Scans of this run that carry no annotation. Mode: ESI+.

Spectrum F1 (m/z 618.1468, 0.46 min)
618.144=100|414.034=28|462.139=25|546.160=25|600.134=23|486.139=15|572.139=13|80.948=11|342.050=11|226.951=11|90.977=9|216.922=9|458.144=9|554.129=8|556.145=7|399.107=6|528.150=5|582.123=5|158.964=5|432.044=5|360.060=4|218.919=4

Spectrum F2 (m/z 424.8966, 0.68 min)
288.921=100|220.934=90|90.977=26|158.964=2|226.951=1

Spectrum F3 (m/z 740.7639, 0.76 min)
216.922=100|226.951=61|410.856=49|400.827=40|342.868=37|352.897=25|90.977=18|158.964=18|80.948=16|232.896=15|420.884=9|468.814=9|332.839=9|96.922=9|234.893=8|218.919=8|184.094=8|206.894=8|274.881=7|410.766=7|277.089=6|264.852=5

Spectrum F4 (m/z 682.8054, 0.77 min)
216.922=100|226.951=66|352.897=37|342.868=29|410.856=23|80.948=13|158.964=13|90.977=11|420.884=9|232.896=9|234.893=9|284.910=8|184.094=7|96.922=7|206.894=6|218.919=5|274.881=5|277.089=4|362.926=4|256.820=4|224.864=4|208.891=3

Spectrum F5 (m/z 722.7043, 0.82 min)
216.922=100|392.795=44|226.951=43|218.919=28|402.823=27|80.948=27|400.826=22|90.977=17|266.849=15|158.964=15|206.893=13|264.852=12|390.798=12|342.868=12|382.766=11|334.836=11|460.782=9|208.890=9|450.753=9|332.839=9|96.922=9|82.945=8

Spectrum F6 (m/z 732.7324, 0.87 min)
80.948=100|216.922=92|82.945=37|220.055=36|256.820=36|96.922=35|218.919=30|226.950=28|277.088=28|254.823=23|402.823=20|90.977=20|101.003=19|135.002=18|206.893=17|112.896=17|258.817=16|98.919=15|372.737=14|400.826=14|365.104=14|198.861=13

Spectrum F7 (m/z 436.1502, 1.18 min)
392.121=100|436.148=54|350.111=13|260.074=11|406.137=8|279.074=6|232.048=4|188.022=4|261.094=3|190.038=3|245.099=3|368.121=3|230.033=2|220.055=2|246.102=2|226.122=2|198.073=1|325.093=1|413.122=1|261.064=1|332.064=1|206.033=1

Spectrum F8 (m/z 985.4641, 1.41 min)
985.462=100|290.085=12|921.431=10|174.038=7|775.541=5|967.450=4|955.962=3|746.234=3|83.972=3|136.982=3|782.087=3|301.377=3|111.980=3|152.981=3|175.989=3|594.138=3|122.065=3|925.451=3|479.289=3|535.774=3|528.626=3|704.254=3

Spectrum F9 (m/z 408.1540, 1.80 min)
274.060=100|219.054=49|318.122=31|136.062=10|286.096=9|246.065=7|304.107=6|202.039=5|230.034=4|191.059=4|390.177=4|237.064=4|376.161=4|292.070=3|408.151=3|212.089=2|228.054=2|220.049=2|137.060=1|248.044=1|219.024=1

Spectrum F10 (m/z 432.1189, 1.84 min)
364.093=100|212.089=36|278.056=35|320.066=28|275.045=26|346.082=22|243.084=17|328.072=15|302.056=14|388.128=13|231.019=11|173.013=8|374.077=7|285.053=7|261.029=7|260.124=7|230.035=6|136.062=6|275.032=6|432.119=5|274.060=5|260.045=5

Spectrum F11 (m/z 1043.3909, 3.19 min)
500.100=100|243.113=44|268.129=32|230.000=30|409.208=28|243.134=22|215.118=18|583.138=12|391.197=10|120.081=9|498.102=9|499.106=6|375.074=6|308.160=5|187.123=4|326.150=4|228.002=4|298.155=4|167.081=3|500.067=3|243.080=3|244.116=3

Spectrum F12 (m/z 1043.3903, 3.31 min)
500.100=100|243.113=53|268.129=33|409.208=29|230.000=27|215.118=17|243.134=16|326.150=10|583.137=9|120.081=9|391.198=8|499.106=7|187.123=7|375.074=7|498.102=5|244.116=4|167.081=4|142.086=4|228.002=3|298.155=3|308.160=3|388.037=3

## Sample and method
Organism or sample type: Cyanobacteria
Acquired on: Q Exactive
Preparation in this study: Crude extract, SPE fractions and purified compound analysed by UHR-MS/MS on a Q Exactive at 140k resolution.
Sample: method: Q Exactive, 140k resolution
Dataset: MS/MS screening of Rivulariapeptolide Extracts
Tags: Natural Products, Rivulariapeptolide, MS/MS
